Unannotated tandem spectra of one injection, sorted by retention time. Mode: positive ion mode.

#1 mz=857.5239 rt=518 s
263.2374 [5]
283.0183 [100]
284.0225 [6]
575.5073 [15]
576.5056 [7]
597.4918 [36]
598.4904 [19]
599.4915 [7]
857.5135 [34]

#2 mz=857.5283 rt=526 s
203.0564 [4]
263.2322 [5]
282.9780 [7]
283.0196 [100]
284.0186 [6]
285.0259 [6]
575.5040 [23]
576.5101 [9]
577.5135 [5]
597.4901 [30]
598.4896 [10]
857.5231 [25]

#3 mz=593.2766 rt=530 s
95.0886 [5]
107.0833 [4]
135.1194 [4]
533.2541 [17]
534.2574 [7]
593.2775 [100]

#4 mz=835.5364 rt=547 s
239.2365 [6]
313.2750 [7]
573.4880 [100]
574.4916 [37]
575.5035 [74]
576.5042 [25]
577.5101 [6]

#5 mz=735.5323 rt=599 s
87.0430 [6]
115.0777 [6]
117.0896 [8]
157.1272 [7]
175.1289 [10]
184.0745 [8]
233.1753 [7]
277.1801 [8]
306.2780 [12]
337.2820 [8]
551.4979 [7]
595.4684 [9]
597.4885 [100]
611.5032 [6]

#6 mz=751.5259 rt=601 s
148.9973 [97]
167.0089 [10]
184.0729 [100]
467.2572 [10]
577.5189 [12]
600.5082 [8]
603.5349 [19]
604.5459 [8]
622.4897 [13]
625.5178 [35]
626.5212 [21]
627.5285 [8]
748.4889 [21]
751.5239 [49]

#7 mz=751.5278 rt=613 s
148.9971 [100]
167.0082 [9]
184.0736 [61]
467.2512 [9]
600.5010 [10]
603.5349 [31]
604.5484 [13]
622.4860 [19]
623.4907 [12]
625.5163 [61]
626.5192 [23]
627.5402 [9]
748.4924 [36]
751.5261 [66]

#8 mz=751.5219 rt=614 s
148.9973 [100]
150.0014 [9]
184.0735 [66]
577.5190 [9]
597.4815 [10]
600.5052 [17]
603.5364 [26]
604.5348 [10]
622.4808 [26]
625.5168 [41]
626.5240 [22]
748.4902 [32]
749.5147 [17]
751.5243 [73]

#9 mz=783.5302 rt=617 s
184.0732 [100]
185.0760 [4]
597.4893 [64]
598.4901 [23]
599.4993 [7]

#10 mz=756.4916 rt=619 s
148.9963 [6]
183.0420 [3]
184.0733 [81]
573.4863 [20]
574.4916 [8]
575.5057 [6]
627.5265 [3]
733.4851 [5]
756.4943 [100]

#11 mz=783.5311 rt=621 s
184.0736 [100]
597.4869 [65]
598.4911 [20]
599.4964 [7]

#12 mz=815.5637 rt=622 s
124.0798 [2]
157.1026 [3]
183.0389 [4]
184.0735 [29]
185.0757 [3]
263.2372 [3]
389.2504 [3]
573.5050 [2]
597.4872 [8]
621.4216 [3]
631.5697 [5]
687.6288 [12]
688.6309 [9]
815.5609 [100]

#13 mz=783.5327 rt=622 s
184.0732 [100]
597.4886 [59]
598.4916 [24]
599.4938 [7]

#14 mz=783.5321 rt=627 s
183.0421 [6]
184.0733 [100]
185.0773 [5]
261.2202 [4]
263.2363 [5]
335.2581 [5]
337.1511 [5]
597.4877 [93]
598.4908 [33]
599.4966 [10]

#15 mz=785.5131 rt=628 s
184.0734 [100]
185.0761 [5]
597.4866 [43]
598.4924 [20]
599.4955 [7]
785.5144 [40]

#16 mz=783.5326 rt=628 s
135.1159 [5]
183.0442 [5]
184.0733 [100]
263.2336 [5]
337.2749 [4]
597.4882 [98]
598.4918 [41]
599.5016 [11]

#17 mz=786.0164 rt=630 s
184.0731 [100]
185.0767 [6]
597.4889 [40]
598.4930 [19]
599.4979 [7]
603.5358 [5]
786.0153 [41]

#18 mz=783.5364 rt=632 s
183.0424 [8]
184.0732 [87]
263.2365 [4]
337.1643 [4]
337.2744 [4]
597.4891 [100]
598.4908 [36]
599.4948 [12]

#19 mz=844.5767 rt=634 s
118.0853 [3]
124.0861 [32]
125.0857 [8]
175.1341 [3]
183.0413 [4]
184.0723 [3]
465.2389 [3]
549.1778 [4]
563.3720 [3]
597.4875 [25]
598.4910 [12]
617.5090 [13]
618.5093 [3]
844.5828 [100]

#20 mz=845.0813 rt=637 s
124.0867 [22]
125.0746 [6]
465.2447 [7]
467.2431 [3]
597.4888 [30]
598.4903 [13]
599.4971 [4]
617.5109 [10]
618.5076 [3]
619.5317 [3]
843.3941 [4]
843.5151 [16]
843.5682 [20]
845.0853 [100]

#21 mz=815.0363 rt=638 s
184.0756 [10]
475.2911 [2]
533.3270 [3]
591.3738 [3]
597.4914 [8]
598.4949 [3]
649.4122 [3]
687.6281 [13]
688.6285 [7]
689.6388 [3]
707.4651 [3]
791.5415 [5]
792.0368 [3]
815.0381 [100]

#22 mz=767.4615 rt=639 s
183.0407 [5]
184.0742 [11]
195.0015 [21]
323.2006 [6]
465.2403 [8]
487.2253 [9]
597.4899 [56]
598.4930 [15]
599.4989 [7]
627.5357 [23]
628.5374 [6]
643.5315 [5]
765.4882 [13]
767.4614 [100]

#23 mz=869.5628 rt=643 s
184.0692 [7]
533.2581 [27]
534.2597 [11]
592.2709 [28]
593.2762 [81]
594.2793 [24]
595.2784 [5]
597.4943 [5]
766.4504 [5]
867.3867 [15]
869.5571 [100]

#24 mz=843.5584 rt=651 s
124.0867 [12]
200.1243 [2]
417.2434 [3]
549.1555 [2]
591.3764 [3]
597.4854 [9]
598.4883 [5]
617.5106 [6]
619.5220 [2]
765.4973 [3]
820.5519 [3]
821.0520 [3]
841.5748 [2]
843.5556 [100]

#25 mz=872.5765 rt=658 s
200.1215 [3]
229.1423 [2]
475.2920 [3]
533.2548 [3]
533.3301 [3]
591.3665 [2]
593.2829 [4]
649.4026 [2]
707.4572 [4]
765.5059 [2]
823.5374 [2]
869.5568 [2]
870.5606 [2]
872.5757 [100]

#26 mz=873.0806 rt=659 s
184.0715 [2]
417.2479 [3]
475.2852 [2]
533.3315 [4]
591.3724 [3]
592.2641 [2]
593.2727 [5]
649.4186 [3]
707.4640 [3]
765.4937 [2]
869.5717 [2]
870.5750 [3]
871.5787 [6]
873.0778 [100]

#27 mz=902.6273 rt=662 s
117.0900 [5]
186.1244 [4]
563.3815 [6]
623.2493 [4]
679.4592 [4]
902.6225 [100]

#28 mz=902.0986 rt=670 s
87.0452 [3]
359.1945 [2]
417.2467 [3]
533.3323 [2]
591.3704 [3]
649.4230 [3]
650.4135 [2]
707.4498 [4]
708.4631 [2]
765.4952 [4]
823.5412 [3]
899.1258 [2]
899.6162 [4]
902.0996 [100]

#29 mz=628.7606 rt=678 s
612.7418 [8]
625.3936 [8]
628.7567 [100]

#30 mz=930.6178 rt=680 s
87.0441 [4]
115.0752 [2]
157.1255 [2]
417.2453 [3]
475.2881 [2]
533.3326 [2]
591.3703 [4]
649.4058 [3]
650.4121 [2]
707.4561 [4]
765.4935 [4]
928.1448 [2]
928.6427 [4]
930.6188 [100]

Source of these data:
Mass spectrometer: maXis
Sample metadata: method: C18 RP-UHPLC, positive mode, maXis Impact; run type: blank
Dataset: GFOP - Food - Plate12 fruit vegetable
Keywords: Global FoodOmics, food, fruit, vegetable, GFOP, metabolome
